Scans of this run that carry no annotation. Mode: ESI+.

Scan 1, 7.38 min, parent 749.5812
608.5627 100
749.5851 90
606.5547 25
607.5565 23

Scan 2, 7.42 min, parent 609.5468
574.4919 100
340.2927 64
339.2871 48
592.5027 15
314.2770 15
313.2748 14
309.2424 11
310.2460 10
285.2435 6
286.2453 4

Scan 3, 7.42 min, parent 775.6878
634.5795 100
184.0730 44
632.5706 26
633.5755 20
185.0767 11
613.5987 5
186.0777 4

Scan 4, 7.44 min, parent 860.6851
802.6349 100
184.0728 15
632.5692 14
773.5946 10
801.5464 6
677.5517 5
719.5972 4

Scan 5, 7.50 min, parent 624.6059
353.2686 100
624.5966 43
547.4734 41
381.3009 16
325.2369 13
589.5056 7
327.2540 6
59.0639 6
607.4993 6
237.2217 5

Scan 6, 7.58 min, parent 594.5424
576.5092 100
340.2934 28
339.2901 20
312.2653 11
311.2578 11
263.2548 5

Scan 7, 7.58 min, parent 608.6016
496.2701 100
552.3355 88
495.2665 29
440.2062 27
339.2867 16
439.2004 13
383.1447 11
384.1501 11
551.3220 10
573.4800 9
313.2751 6
591.3684 5
327.0785 4

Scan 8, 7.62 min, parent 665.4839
609.3982 100
553.3380 67
497.2731 55
496.2685 44
552.3366 25
608.3977 17
441.2109 11
440.2078 11
495.2698 9
384.1469 5

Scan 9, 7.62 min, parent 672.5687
327.2885 100
672.5623 95
655.5374 17
385.2711 11
637.5071 9
293.2437 6
311.2525 6
227.1727 6
293.2184 5
163.1492 5
311.2276 5
655.5043 4
637.5475 4
313.2798 4

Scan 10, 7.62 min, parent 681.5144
664.4590 100
608.3964 32
552.3339 19
496.2718 15
495.2678 6
551.3311 6
607.3924 4

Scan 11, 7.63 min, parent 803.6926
641.6291 100
184.0731 76
623.6215 43
185.0764 18
640.6401 13
622.5984 8
793.6848 8
186.0776 7
318.3004 5
606.5593 5
605.6100 5
760.6139 4
605.5973 4
385.2793 4

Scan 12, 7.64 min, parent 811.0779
751.5927 100
670.5884 78
669.5912 72
627.5992 44
752.5921 39
627.5750 33
184.0728 27
626.5780 18
750.5913 17
628.6165 13
752.5648 11
395.3570 8
628.5330 6
628.5754 6
787.6906 5
381.3404 5
671.3883 5
626.5088 5

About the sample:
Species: Homo sapiens
Run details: treatment: BSA-oleate; material: HuH-7_Lok liver cell line cells; strain: HuH-7_Lok; dose: 200 µM oleate for 24 h; genotype: PNPLA3 wild type overexpression; medium: delipidated serum DMEM
Project: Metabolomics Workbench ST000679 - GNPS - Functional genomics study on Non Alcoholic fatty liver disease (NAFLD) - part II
